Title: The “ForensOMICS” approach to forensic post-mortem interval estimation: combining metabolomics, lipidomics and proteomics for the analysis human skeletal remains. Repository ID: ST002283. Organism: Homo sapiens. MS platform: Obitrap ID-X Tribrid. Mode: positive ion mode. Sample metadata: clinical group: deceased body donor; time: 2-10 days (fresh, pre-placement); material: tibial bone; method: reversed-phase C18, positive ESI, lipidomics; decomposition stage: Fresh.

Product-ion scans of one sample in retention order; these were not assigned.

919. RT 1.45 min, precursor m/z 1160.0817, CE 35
117.9668 42
127.0862 51
140.0703 61
143.9836 55
160.8284 64
189.9120 65
280.9435 78
284.7532 73
293.0179 73
373.3414 71
765.9031 100
841.2914 77
921.7479 83
949.2130 72
1016.1605 83

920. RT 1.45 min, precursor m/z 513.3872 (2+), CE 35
109.4229 5
116.2025 6
117.0907 9
120.1031 7
133.0856 75
134.0889 10
148.9667 7
149.4498 7
173.4572 100
173.4664 18
177.1120 49
178.1160 10
198.8969 9
221.1383 19
283.1749 18
290.7827 10
318.7929 22
328.2043 20
363.4010 9
408.7881 19
426.7984 30
459.4750 9
471.7989 13
472.8048 9
489.8062 10
496.4738 10
497.3959 14
529.2615 10
547.3310 11

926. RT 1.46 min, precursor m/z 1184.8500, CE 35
111.1495 48
113.9313 49
129.1019 85
136.9725 58
155.0815 64
171.0766 100
242.0512 63
291.0560 78
394.9844 90
395.7144 80
453.2326 85
467.9866 74
648.9825 86
668.7402 99
857.3042 77
868.5880 79
998.7524 82
1141.8750 96

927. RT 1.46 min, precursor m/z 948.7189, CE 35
117.0905 36
123.9827 27
127.0862 28
133.0856 100
144.1568 28
153.1552 28
170.2180 31
171.0765 42
177.1117 47
356.2283 37
371.1926 35
383.8741 35
443.3472 33
553.5585 38
575.6571 39
642.4119 35
644.4255 43
679.1505 38
932.6988 70

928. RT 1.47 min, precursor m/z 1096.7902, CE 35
127.0863 66
133.0859 84
155.0812 54
160.8302 36
171.0760 100
177.1115 49
203.9268 54
219.1228 46
239.8977 49
282.2280 49
454.0408 46
499.1157 53
500.7475 50
509.4013 50
639.6855 51
702.3190 54

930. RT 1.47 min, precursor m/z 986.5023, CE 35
124.0586 17
129.1017 24
136.9376 20
137.9165 20
142.8296 19
171.0760 32
178.0945 20
961.6526 26
986.4958 100

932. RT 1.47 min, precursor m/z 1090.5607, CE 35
143.0809 57
155.0815 51
171.0762 100
287.7968 51
585.2615 54

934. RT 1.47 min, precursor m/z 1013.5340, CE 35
110.0714 32
120.0810 33
127.0864 43
143.0812 71
155.1227 46
171.0762 100
388.3584 48
481.3686 54
531.9587 51
737.3282 49

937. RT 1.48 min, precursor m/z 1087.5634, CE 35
110.0666 11
112.0738 14
115.0031 14
120.0805 17
129.1016 16
133.0854 15
155.0811 22
171.0760 42
226.1182 18
273.9229 20
308.1668 18
316.1605 18
343.3409 18
358.2863 18
463.0703 19
936.8086 24
952.4893 21
1087.5542 100

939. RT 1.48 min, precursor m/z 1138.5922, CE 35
116.1450 28
117.8728 27
127.0859 33
129.1022 48
153.9718 36
171.0762 100
218.9449 36
238.1168 42
238.8505 40
275.8390 38
286.9365 43
384.7290 40
403.8013 40
414.3976 39
418.9341 51
1042.8049 50
1042.9340 44

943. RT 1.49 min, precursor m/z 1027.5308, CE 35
109.1066 14
120.0807 17
129.1016 21
133.0857 25
143.0813 53
150.1396 15
155.0813 29
169.1333 22
171.0759 41
198.0291 18
226.1179 24
270.2952 22
339.2025 34
699.7733 27
868.9357 26
909.4370 25
1021.1603 21
1023.5101 39
1027.5267 100

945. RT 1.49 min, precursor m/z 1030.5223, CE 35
115.0865 12
123.1484 14
127.0866 22
129.1019 18
133.0928 13
153.1172 14
155.0814 28
165.1634 17
171.0760 45
177.9388 16
188.1027 20
207.0284 15
226.1181 21
229.0003 16
254.1129 19
272.0881 17
277.9286 17
335.2703 17
335.3253 20
429.7220 19
451.2029 18
456.0616 18
546.3051 23
715.0512 19
906.5460 22
950.7941 23
1030.5258 100

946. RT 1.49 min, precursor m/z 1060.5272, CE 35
105.8664 9
127.0862 29
139.1758 12
143.0818 15
143.1239 11
171.0760 36
199.9113 15
224.1019 16
297.2363 14
339.9760 16
342.1804 15
354.9878 16
577.5467 21
600.8736 16
701.3517 19
804.0597 18
940.9150 19
959.1875 19
1050.3860 17
1056.5367 24
1060.5399 100

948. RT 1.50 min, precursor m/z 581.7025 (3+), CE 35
155.0990 14
173.4598 100
175.0961 10
177.1119 93
199.1251 34
204.1984 8
204.6428 8
221.1383 49
229.6508 15
243.1512 29
265.1641 18
283.1741 21
286.5769 7
309.1905 11
353.2168 11
539.8125 10
547.6595 9
587.4250 9
692.6989 9
1020.8621 9

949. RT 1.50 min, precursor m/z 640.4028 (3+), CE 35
155.0993 7
173.4602 100
177.1119 31
199.1249 11
205.8133 7
212.9577 8
221.1377 14
238.7422 8
251.6649 11
383.7766 9
450.8650 9
482.7512 8
539.6128 9
623.5092 26
737.3956 9

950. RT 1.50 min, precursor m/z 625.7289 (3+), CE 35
151.2089 11
155.0989 23
163.8241 11
173.4541 37
173.4633 100
177.1119 75
190.1197 16
199.1251 26
204.3992 15
215.9772 11
221.1382 36
243.1513 20
252.7956 11
265.1650 13
272.7078 13
281.2538 12
298.6816 14
319.1146 13
345.4420 13
351.5135 13
374.3376 13
470.3260 12
565.4946 14
669.6090 18
767.4694 18
1318.8422 13
1361.2048 14
1503.8940 16

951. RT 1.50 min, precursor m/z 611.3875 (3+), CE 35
149.2081 8
173.4606 100
175.0961 9
177.1119 60
190.4121 8
199.1251 38
221.1381 45
221.6395 11
228.4506 7
243.1514 22
251.6645 14
254.8706 7
265.1648 11
283.1745 13
330.4641 7
353.2179 14
371.2279 9
436.2862 8
513.3402 9
561.2910 8
633.2090 10
679.4114 11
811.4969 10
868.8183 9
872.5430 11
960.5951 10
1173.9930 8
1472.9058 10

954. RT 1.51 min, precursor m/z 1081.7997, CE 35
115.0863 23
117.0908 14
127.0863 20
129.1019 25
133.0857 41
143.0815 19
155.0810 52
171.0762 36
177.1120 21
188.1020 18
200.0907 19
233.0904 23
298.6773 17
329.7231 19
356.8641 16
399.1003 23
418.1115 20
446.8200 18
1064.7827 22
1072.5126 23
1075.8846 22
1081.7971 100

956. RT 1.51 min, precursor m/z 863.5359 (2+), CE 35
143.0809 5
150.4622 4
171.0765 12
173.4602 100
177.1119 21
183.7862 5
199.1247 8
221.1381 11
242.1498 7
258.8551 6
307.1393 6
438.6691 6
454.2481 5
505.2484 6
572.0875 6
1074.5458 6
1220.6443 6
1549.6980 6

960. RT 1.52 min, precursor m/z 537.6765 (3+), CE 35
146.0937 8
155.0989 16
164.1042 9
173.4547 65
173.4643 85
175.0963 18
177.1119 100
199.1250 36
207.6380 13
221.1383 49
232.0003 7
239.1495 11
243.1511 23
251.6634 10
265.1643 20
283.1746 26
290.0247 8
309.1903 14
327.2005 11
353.2175 11
397.2438 11
439.4176 9
489.2791 8
500.6337 8
767.4575 9
828.5106 9
887.5275 9
1492.3564 9

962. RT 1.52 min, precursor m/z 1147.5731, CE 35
109.9855 4
110.9101 4
111.0802 5
115.0865 4
124.8809 4
127.0863 13
135.0422 4
146.0832 6
148.1743 5
171.0762 14
172.1602 7
173.9586 7
203.0146 6
219.9555 6
242.1132 8
311.0496 7
326.8122 6
342.1395 7
582.2677 7
598.2252 8
866.9642 7
952.6899 7
1138.5634 9
1142.2625 8
1147.5710 100

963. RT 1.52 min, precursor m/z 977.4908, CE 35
120.0806 8
127.0865 10
129.1022 10
143.0815 7
155.0813 19
169.0975 6
171.0762 16
183.0588 6
233.9401 5
238.2505 6
268.1293 14
283.1398 6
309.1562 6
372.9631 7
445.6695 6
447.0332 7
628.5601 7
971.5200 9
977.4993 100

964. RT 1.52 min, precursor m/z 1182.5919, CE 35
118.1609 5
125.9582 6
127.0866 12
166.1211 6
171.0763 19
195.8565 7
198.0645 7
226.1188 12
257.1259 8
263.9801 9
369.9792 8
380.8889 7
604.2625 7
679.5874 8
1136.9600 11
1182.5917 100

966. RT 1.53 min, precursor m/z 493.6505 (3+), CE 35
133.0857 100
162.6700 5
162.8750 5
163.4813 5
166.3475 6
173.4582 77
173.4673 13
177.1120 56
198.4158 5
199.1253 20
221.1382 24
238.1663 6
239.1480 6
243.1516 9
251.5563 6
265.1646 7
280.7867 6
283.1747 9
289.7023 6
309.1897 8
317.4495 6
353.0563 7
402.0301 6
591.3564 8
608.3851 8
635.3847 10
1018.5292 7
1342.6101 6

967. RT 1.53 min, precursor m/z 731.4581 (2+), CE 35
131.0701 12
133.0856 100
146.0930 6
164.1028 5
171.0758 8
173.4599 93
175.0961 10
177.1118 51
199.1253 14
207.6386 11
210.5182 6
219.1224 5
221.1381 29
229.6517 7
265.1638 10
265.6183 5
303.0221 6
309.1904 10
324.5401 6
353.2170 8
362.5924 6
367.8752 6
390.6230 7
397.2427 12
503.9497 6
532.9566 7
547.3331 7
723.1243 7
723.4460 9
724.5762 7
906.8110 6
935.4777 8
960.5956 9
961.5961 7
1004.6198 7
1180.7148 11

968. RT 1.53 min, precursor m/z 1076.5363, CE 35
115.0865 5
120.8740 4
127.0864 7
131.0810 5
145.1077 6
155.0811 11
160.9812 6
169.0976 6
171.0770 12
609.4056 8
1076.5472 100

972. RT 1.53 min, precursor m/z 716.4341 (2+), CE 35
127.0866 5
131.0700 7
133.0856 100
137.0595 8
141.6107 5
171.0759 5
173.4591 53
175.0966 8
177.1118 36
195.1225 12
221.1380 6
226.1181 7
239.1488 10
241.2159 10
243.1223 11
259.5790 4
283.1750 19
287.1482 6
296.1241 6
327.2011 14
331.1753 5
371.2276 10
375.2022 11
399.8712 5
415.2550 9
419.2282 6
503.3054 23
507.2805 8
517.2874 5
547.3327 6
551.3032 6
577.6259 5
699.4132 8
699.4851 8
838.8375 5
875.6772 4

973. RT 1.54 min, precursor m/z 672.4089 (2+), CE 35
131.0700 6
133.0856 100
137.0596 5
151.0957 4
155.0701 9
173.4577 35
173.4673 6
175.0964 6
177.1119 37
195.1228 11
199.0961 8
221.1382 15
239.1487 13
241.2159 10
243.1224 5
250.1401 4
265.1650 4
283.1748 17
287.1488 9
309.1905 4
327.2012 16
331.1748 14
371.2278 7
375.2018 8
415.2546 12
419.2272 6
455.2481 4
459.2798 23
463.2545 7
507.2798 6
551.3049 5
570.6387 4
655.3817 14
655.4595 9
845.8693 4
1089.6266 5

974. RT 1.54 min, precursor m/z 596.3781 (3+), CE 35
149.8244 7
152.8685 7
155.0986 7
156.4555 8
158.3184 8
159.0441 7
162.3017 7
163.5288 7
173.4581 100
177.1118 69
196.0867 8
199.1250 16
221.1381 49
228.9930 8
243.1513 16
265.1631 13
283.1744 13
309.1886 14
327.2017 14
330.0429 8
353.2170 11
411.8019 10
579.4819 32
1034.6117 11

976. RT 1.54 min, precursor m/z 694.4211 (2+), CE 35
127.0863 6
129.1019 5
131.0700 11
133.0856 100
137.0596 6
147.3444 4
147.3534 10
147.3634 7
147.3737 5
155.0699 6
155.0812 6
169.1332 7
171.0763 4
173.4583 25
177.1119 31
195.1224 9
221.1384 7
239.1484 13
243.1225 10
283.1750 19
287.1484 9
327.2016 10
331.1752 10
371.2274 13
375.2021 15
415.2542 12
419.2285 12
459.2808 8
463.2528 7
503.3069 8
507.2815 6
551.3047 4
630.3480 6
655.3768 4
1045.5980 4
1089.6283 5

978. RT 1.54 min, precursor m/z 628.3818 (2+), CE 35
113.0593 6
131.0703 7
133.0856 100
137.0594 8
151.0965 5
155.0701 6
173.4580 81
175.0966 6
177.1117 30
195.1223 11
199.0955 7
239.1487 11
241.2157 10
243.1227 7
244.7485 6
283.1746 24
287.1492 7
327.2015 11
331.1744 9
370.7559 5
371.2274 13
375.2038 6
415.2540 24
419.2258 7
463.2562 6
478.2804 6
503.3100 7
611.3543 9
611.4320 6
664.5628 6
720.9620 5
770.4705 6
944.6242 6
978.3626 6
1089.6183 6
1136.0215 6

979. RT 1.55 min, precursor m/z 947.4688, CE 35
127.0864 18
134.1718 18
155.0797 18
171.0763 42
174.0736 20
179.1673 19
205.8599 23
233.7454 23
258.2319 23
269.9346 23
283.1400 27
292.1149 26
298.7632 26
342.1562 23
471.2222 31
549.8012 28
705.9436 28
792.3686 26
937.9462 25
947.4781 100

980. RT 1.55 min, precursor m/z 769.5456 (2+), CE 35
133.0857 55
138.2744 12
155.0814 15
171.0763 14
173.4572 100
177.1119 26
178.9630 11
199.1251 19
211.7628 13
219.6315 12
221.1381 24
243.1510 13
267.0999 11
269.3687 12
285.5138 15
299.5465 12
299.9114 12
341.3386 13
345.3515 14
444.6920 14
456.0826 13
747.3943 14
1463.8131 14

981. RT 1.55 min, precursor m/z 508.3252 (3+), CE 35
133.0857 100
134.0891 5
155.0988 13
170.3689 5
173.4626 47
175.0959 12
177.1119 36
184.4436 5
199.1248 16
199.6266 7
213.1983 6
216.7585 6
221.1380 24
239.1488 12
243.1512 7
265.1653 9
283.1748 8
292.3242 9
309.1913 9
316.5918 6
319.6738 7
430.2584 7
479.2568 7
491.4314 37
606.2446 7
828.5136 6
978.0551 7
1013.5353 7
1185.7168 8

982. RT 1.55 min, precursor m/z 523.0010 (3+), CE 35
133.0856 100
155.0990 6
157.3161 4
173.4591 57
175.0963 7
177.1118 58
199.1252 12
204.4649 4
219.1236 6
221.1381 31
228.6381 5
229.6511 7
239.1487 8
243.1512 6
243.8403 6
251.6650 10
265.1652 6
283.1749 12
353.2188 10
361.2678 6
417.4817 6
503.3068 6
547.3271 6
696.4354 6
723.4417 8
767.4651 7

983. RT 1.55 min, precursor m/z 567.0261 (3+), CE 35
147.3407 18
147.3497 22
147.3605 43
147.3701 14
147.3808 14
147.3902 11
150.5436 11
169.1337 14
173.4551 48
173.4649 49
177.1119 100
199.1251 31
214.1102 12
219.8693 11
221.1381 50
221.6392 15
228.4826 13
228.9664 14
254.6455 13
283.1745 26
364.0895 13
445.9754 14
487.8987 15
558.2918 16
787.3625 16
1004.6164 15
1005.6499 15
1372.9128 16
1663.1913 14

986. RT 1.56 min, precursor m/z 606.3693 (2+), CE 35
111.0437 10
113.0593 4
127.0864 5
131.0701 7
133.0857 100
137.0597 10
151.0966 7
155.0698 10
173.4582 39
175.0965 7
177.1120 37
195.1227 16
199.0962 7
221.1386 6
239.1485 22
243.1223 19
269.1388 5
283.1747 20
287.1491 12
327.2015 15
331.1755 12
371.2286 14
375.2029 7
415.2540 10
419.2304 9
459.2799 5
514.5258 4
551.3031 5
567.3301 8
589.3412 14
714.3835 4
903.5316 4
913.5275 6
1001.5705 9
1045.5974 7
1051.0233 5

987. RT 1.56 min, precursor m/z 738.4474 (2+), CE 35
127.0866 8
129.1020 12
131.0702 9
133.0857 100
137.0594 13
150.9316 7
155.0702 7
155.0812 10
169.1333 12
171.0760 15
171.6684 7
173.4579 75
173.4670 12
175.0964 8
177.1117 34
179.4854 7
180.4074 9
184.1587 6
195.1229 8
226.1185 10
228.9156 8
242.1511 10
265.8181 8
267.5732 8
283.1749 22
287.1490 10
290.2020 9
327.2008 25
331.1745 10
371.2277 16
375.2020 15
415.2521 10
463.2546 13
468.1556 8
495.2581 8
729.9408 9

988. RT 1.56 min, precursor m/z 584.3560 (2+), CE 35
111.0438 10
113.0594 5
131.0701 6
133.0856 100
134.0889 4
137.0595 6
151.0960 7
155.0701 10
173.4614 37
175.0967 4
177.1119 37
195.1225 9
199.0963 5
206.1146 4
221.1384 8
227.2004 4
239.1487 23
241.2163 14
243.1231 10
250.1413 6
283.1748 20
287.1487 12
327.2014 16
331.1752 9
371.2282 43
375.2020 10
385.2083 5
415.2536 7
419.2285 7
463.2558 8
567.3289 13
567.4075 8
567.4479 10
825.4672 4
869.4890 4
913.5211 5

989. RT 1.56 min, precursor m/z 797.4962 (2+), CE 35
133.0857 100
134.7838 9
146.1254 9
147.3387 14
147.3484 19
147.3579 39
147.3694 12
147.3784 17
150.6339 8
155.0813 22
169.1336 21
171.0762 26
173.4570 62
173.4660 14
177.1118 44
187.6384 10
196.9702 11
202.3166 10
221.1381 35
226.1184 24
252.1343 10
260.4244 12
294.1553 14
354.2123 11
509.1965 10
568.3557 12
576.1316 11
666.2441 10
766.3769 13
934.9904 12
1008.5240 14
1335.7742 12
